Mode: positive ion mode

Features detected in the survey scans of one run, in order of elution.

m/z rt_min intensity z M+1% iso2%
558.488 17.53 6.3e1 - - -
413.258 17.53 5.0e1 - - -
486.505 17.53 2.4e1 - - -
313.230 17.53 2.0e1 - - -
476.406 17.53 1.9e1 - - -
371.265 17.53 1.3e1 - - -
512.514 17.54 7.3e1 - - -
583.584 17.54 7.1e1 - - -
539.525 17.54 7.0e1 - - -
710.660 17.54 4.5e1 - - -
494.467 17.54 3.9e1 - - -
499.498 17.54 2.8e1 - - -
529.548 17.54 1.6e1 - - -
683.606 17.55 5.5e1 - - -
559.484 17.55 5.1e1 - - -
585.501 17.55 4.4e1 - - -
500.510 17.55 3.0e1 - - -
570.481 17.55 2.9e1 - - -
149.931 17.55 2.3e1 - - -
534.489 17.55 7.5e1 - - -
553.542 17.55 7.1e1 - - -
496.473 17.55 6.0e1 - - -
613.537 17.55 5.1e1 - - -
556.572 17.55 4.4e1 - - -
786.749 17.55 3.2e1 - - -
763.500 17.55 2.9e1 - - -
598.818 17.55 2.2e1 - - -
577.529 17.56 7.2e1 - - -
510.497 17.56 7.1e1 - - -
686.636 17.56 6.8e1 - - -
718.695 17.56 6.3e1 - - -
712.650 17.56 6.0e1 - - -
711.635 17.56 4.0e1 - - -
760.724 17.56 3.8e1 - - -
657.593 17.57 6.1e1 - - -
669.598 17.57 5.4e1 - - -
716.682 17.57 5.3e1 - - -
599.530 17.57 4.9e1 - - -
877.832 17.57 2.2e1 - - -
575.518 17.58 6.4e1 - - -
549.499 17.58 5.9e1 - - -
694.699 17.58 5.7e1 - - -
571.486 17.58 3.6e1 - - -
143.068 17.58 1.6e1 - - -
186.146 17.59 3.3e1 - - -
557.458 17.59 3.3e1 - - -
517.444 17.59 3.1e1 - - -
651.531 17.59 2.4e1 - - -
478.429 17.59 2.2e1 - - -
598.514 17.60 4.0e1 - - -
697.624 17.60 3.9e1 - - -
530.826 17.60 3.0e1 - - -
970.700 17.60 1.6e1 - - -
107.968 17.60 1.2e1 - - -
656.593 17.61 6.0e1 - - -
100.109 17.61 4.9e1 - - -
157.080 17.61 3.6e1 - - -
413.265 17.61 5.1e1 - - -
613.523 17.61 4.4e1 - - -
401.939 17.61 3.2e1 - - -
717.589 17.61 2.6e1 - - -
136.018 17.61 1.4e1 - - -
682.627 17.62 5.9e1 - - -
870.763 17.62 4.8e1 - - -
103.955 17.62 4.5e1 - - -
732.722 17.62 4.3e1 - - -
666.800 17.62 3.9e1 - - -
504.442 17.62 2.8e1 - - -
502.427 17.62 2.2e1 - - -
804.789 17.62 2.2e1 - - -
1217.784 17.62 1.9e1 - - -
313.229 17.62 1.7e1 - - -
651.649 17.63 6.6e1 - - -
569.578 17.63 3.7e1 - - -
537.892 17.63 3.6e1 - - -
742.495 17.63 2.5e1 - - -
227.952 17.63 2.2e1 - - -
505.438 17.63 2.2e1 - - -
938.749 17.64 5.5e1 - - -
691.670 17.64 4.5e1 - - -
766.695 17.64 3.4e1 - - -
555.560 17.64 3.3e1 - - -
541.551 17.64 3.3e1 - - -
157.084 17.64 3.1e1 - - -
1076.786 17.64 2.2e1 - - -
1482.658 17.64 1.8e1 - - -
1006.743 17.65 4.1e1 - - -
1144.758 17.65 1.9e1 - - -
1178.766 17.66 7.0e1 - - -
546.489 17.66 5.5e1 - - -
641.569 17.66 5.5e1 - - -
572.508 17.66 4.6e1 - - -
521.481 17.66 3.5e1 - - -
745.676 17.66 3.4e1 - - -
686.414 17.66 2.7e1 - - -
909.784 17.66 2.1e1 - - -
1246.740 17.66 6.0e1 - - -
547.492 17.66 4.4e1 - - -
1149.779 17.66 2.9e1 - - -
719.603 17.66 2.3e1 - - -
583.877 17.66 2.3e1 - - -
708.483 17.66 2.3e1 - - -
1353.759 17.66 1.9e1 - - -
698.643 17.67 6.0e1 - - -
561.500 17.67 5.3e1 - - -
1314.727 17.67 5.3e1 - - -
605.898 17.67 4.9e1 - - -
741.866 17.67 4.7e1 - - -
530.462 17.67 2.8e1 - - -
495.463 17.67 2.7e1 - - -
750.672 17.67 2.4e1 - - -
1024.772 17.67 1.5e1 - - -
603.548 17.68 7.0e1 - - -
597.600 17.68 6.0e1 - - -
563.511 17.68 5.9e1 - - -
508.471 17.68 5.4e1 - - -
532.470 17.68 5.0e1 - - -
1382.707 17.68 4.4e1 - - -
542.558 17.68 4.2e1 - - -
506.459 17.68 3.9e1 - - -
729.678 17.68 3.6e1 - - -
940.794 17.68 2.7e1 - - -
1008.795 17.68 2.5e1 - - -
449.364 17.68 2.5e1 - - -
1414.651 17.68 2.2e1 - - -
1007.742 17.68 1.7e1 - - -
650.838 17.68 1.7e1 - - -
666.663 17.69 7.6e1 - - -
595.587 17.69 7.2e1 - - -
656.606 17.69 6.2e1 - - -
537.905 17.69 4.4e1 - - -
809.841 17.69 4.3e1 - - -
870.760 17.69 4.0e1 - - -
1013.803 17.69 3.4e1 - - -
771.830 17.69 3.3e1 - - -
157.082 17.69 3.0e1 - - -
469.920 17.70 6.4e1 - - -
557.461 17.70 3.5e1 - - -
707.703 17.70 3.3e1 - - -
242.925 17.70 3.0e1 - - -
491.426 17.70 2.4e1 - - -
470.457 17.70 2.2e1 - - -
604.858 17.70 1.5e1 - - -
575.523 17.71 5.9e1 - - -
569.568 17.71 4.5e1 - - -
525.505 17.71 3.8e1 - - -
703.850 17.71 3.3e1 - - -
731.676 17.71 3.1e1 - - -
1081.795 17.71 2.9e1 - - -
786.810 17.71 2.8e1 1 80 -
653.526 17.71 2.1e1 - - -
762.778 17.71 2.0e1 - - -
528.426 17.71 1.8e1 - - -
589.532 17.72 7.3e1 - - -
700.643 17.72 7.0e1 - - -
551.524 17.72 6.3e1 - - -
718.702 17.72 6.2e1 - - -
570.581 17.72 4.9e1 - - -
726.682 17.72 4.2e1 - - -
766.722 17.72 2.8e1 - - -
1210.696 17.72 2.6e1 - - -
769.681 17.72 2.6e1 - - -
565.529 17.72 7.5e1 - - -
601.526 17.72 6.6e1 - - -
537.511 17.72 5.7e1 - - -
523.482 17.72 4.9e1 - - -
446.887 17.72 3.0e1 - - -
628.571 17.73 7.3e1 - - -
706.695 17.73 7.3e1 - - -
575.514 17.73 6.5e1 - - -
561.513 17.73 5.4e1 - - -
496.482 17.73 4.8e1 - - -
713.640 17.73 4.3e1 - - -
509.478 17.73 3.5e1 - - -
945.832 17.73 3.5e1 - - -
563.520 17.74 6.8e1 - - -
615.549 17.74 6.8e1 - - -
510.489 17.74 6.4e1 - - -
685.617 17.74 6.2e1 - - -
494.458 17.74 4.2e1 - - -
519.454 17.74 3.5e1 - - -
504.448 17.74 3.0e1 - - -
747.708 17.74 2.6e1 - - -
753.698 17.74 2.3e1 - - -
526.519 17.75 7.4e1 - - -
615.543 17.75 6.5e1 - - -
691.679 17.75 6.0e1 - - -
708.700 17.75 5.9e1 - - -
533.478 17.75 4.4e1 - - -
565.538 17.76 7.6e1 - - -
714.670 17.76 5.5e1 - - -
655.569 17.76 5.2e1 - - -
598.614 17.76 4.6e1 - - -
673.868 17.76 4.5e1 - - -
523.495 17.76 4.5e1 - - -
559.484 17.76 4.4e1 - - -
506.452 17.76 4.0e1 - - -
723.685 17.76 3.6e1 - - -
603.552 17.77 7.5e1 - - -
675.639 17.77 7.0e1 - - -
